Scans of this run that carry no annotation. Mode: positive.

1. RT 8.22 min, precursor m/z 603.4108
229.001 | 93
233.173 | 133
395.307 | 105
421.155 | 96
456.190 | 99
503.331 | 114
597.413 | 103
600.923 | 105
601.431 | 254
603.412 | 999

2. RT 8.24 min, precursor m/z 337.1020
139.035 | 172
182.890 | 104
198.098 | 46
237.147 | 77
256.262 | 87
291.825 | 75
319.007 | 126
335.222 | 163
337.104 | 999

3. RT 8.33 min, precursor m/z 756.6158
145.123 | 590
217.178 | 517
289.243 | 312
307.255 | 420
308.258 | 363
342.215 | 321
739.073 | 321
739.591 | 482
740.600 | 718
756.617 | 999

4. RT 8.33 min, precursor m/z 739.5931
95.048 | 225
145.120 | 999
146.125 | 220
217.178 | 277
235.197 | 202
275.225 | 199
289.233 | 352
307.246 | 225
361.286 | 216
737.965 | 197

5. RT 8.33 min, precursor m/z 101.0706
99.013 | 115
101.073 | 999

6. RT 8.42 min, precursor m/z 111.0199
100.507 | 999

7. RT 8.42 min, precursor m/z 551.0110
117.956 | 227
151.151 | 181
238.078 | 183
240.880 | 201
402.326 | 143
513.391 | 172
536.481 | 161
536.992 | 999
538.010 | 441
548.344 | 187

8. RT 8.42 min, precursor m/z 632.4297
99.107 | 63
157.120 | 91
264.169 | 63
309.280 | 78
372.109 | 58
380.268 | 61
415.308 | 74
611.406 | 73
630.448 | 90
632.427 | 999

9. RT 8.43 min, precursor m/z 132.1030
86.095 | 999
98.962 | 241
101.945 | 274
109.022 | 370
111.019 | 314
113.961 | 296
115.962 | 407
116.970 | 296
126.964 | 148

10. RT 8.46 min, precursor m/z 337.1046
200.099 | 155
241.046 | 143
296.193 | 155
303.309 | 215
329.888 | 175
335.189 | 243
335.216 | 153
335.286 | 207
337.104 | 999

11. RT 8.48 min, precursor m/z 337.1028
135.116 | 156
276.923 | 117
337.101 | 999

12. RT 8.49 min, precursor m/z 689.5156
152.115 | 47
189.101 | 44
213.114 | 53
233.152 | 55
351.179 | 48
563.413 | 60
588.451 | 41
686.766 | 60
687.503 | 115
689.513 | 999

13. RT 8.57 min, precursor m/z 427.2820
187.023 | 417
202.108 | 600
222.052 | 474
246.129 | 549
260.945 | 389
278.073 | 408
310.183 | 563
355.225 | 492
356.215 | 389
425.362 | 999

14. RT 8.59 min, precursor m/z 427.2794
174.997 | 579
185.118 | 598
231.208 | 518
233.236 | 524
238.130 | 759
246.133 | 789
312.212 | 530
325.690 | 524
393.352 | 524
425.370 | 999

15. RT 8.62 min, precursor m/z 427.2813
123.118 | 358
173.020 | 475
202.099 | 524
209.108 | 457
226.222 | 533
237.059 | 627
310.187 | 905
310.690 | 999
398.238 | 367
425.366 | 354

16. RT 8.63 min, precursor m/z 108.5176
97.008 | 999

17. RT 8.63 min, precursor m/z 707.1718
117.095 | 152
244.166 | 183
245.168 | 149
284.061 | 156
373.106 | 150
471.116 | 149
703.128 | 140
705.457 | 253
705.515 | 145
707.168 | 999

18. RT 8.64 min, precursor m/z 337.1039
87.045 | 127
113.100 | 237
236.879 | 86
237.093 | 211
293.133 | 96
300.811 | 106
303.305 | 107
318.919 | 119
319.277 | 143
337.105 | 999

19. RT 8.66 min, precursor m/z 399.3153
101.095 | 666
149.023 | 640
167.038 | 794
174.144 | 999
217.177 | 500
256.966 | 679
296.297 | 512
355.207 | 948
390.723 | 602
397.166 | 532

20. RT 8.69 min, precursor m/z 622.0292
99.074 | 183
209.965 | 171
212.920 | 177
214.156 | 165
226.916 | 164
456.925 | 175
505.799 | 218
601.468 | 183
605.367 | 185
622.029 | 999

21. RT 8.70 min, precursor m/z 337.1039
118.967 | 145
237.038 | 182
254.293 | 145
260.047 | 101
279.170 | 171
282.276 | 127
296.212 | 97
321.988 | 156
335.202 | 195
337.107 | 999

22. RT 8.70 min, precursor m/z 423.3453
133.099 | 123
137.133 | 103
170.154 | 96
308.904 | 86
388.210 | 96
395.242 | 117
407.301 | 87
421.237 | 89
421.810 | 147
423.344 | 999

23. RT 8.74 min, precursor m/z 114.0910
114.059 | 147
114.091 | 999

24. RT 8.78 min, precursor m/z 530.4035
100.120 | 131
127.149 | 80
149.011 | 109
293.083 | 113
304.007 | 122
327.255 | 999
369.799 | 89
493.336 | 238
495.379 | 112
528.117 | 80

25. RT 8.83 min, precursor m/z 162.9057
162.047 | 295
163.095 | 999
163.128 | 198

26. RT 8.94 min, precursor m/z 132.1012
86.096 | 102
132.104 | 999

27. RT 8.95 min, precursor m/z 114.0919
113.045 | 101
113.072 | 105
114.091 | 999
114.368 | 37

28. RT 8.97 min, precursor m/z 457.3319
192.144 | 114
208.905 | 124
248.094 | 91
283.194 | 108
340.981 | 143
401.290 | 131
441.359 | 122
455.264 | 79
455.344 | 94
457.333 | 999

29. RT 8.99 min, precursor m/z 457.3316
110.095 | 90
131.102 | 86
149.115 | 94
330.072 | 101
383.266 | 97
388.269 | 116
401.287 | 95
430.002 | 109
455.330 | 117
457.330 | 999

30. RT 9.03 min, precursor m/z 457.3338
127.074 | 269
162.906 | 191
169.932 | 184
235.059 | 240
272.264 | 196
311.220 | 181
327.098 | 186
383.267 | 186
455.358 | 210
457.329 | 999

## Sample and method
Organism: Homo sapiens
Mass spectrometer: maXis
Study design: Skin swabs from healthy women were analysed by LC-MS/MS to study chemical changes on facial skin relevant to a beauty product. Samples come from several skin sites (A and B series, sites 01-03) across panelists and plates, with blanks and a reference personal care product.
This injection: method: C18 reverse phase, ESI positive, maXis; clinical group: healthy; material: facial skin swab; extract: ethanol-water 1:1
Study: Shiseido skin samples
Tags: skin, beauty products
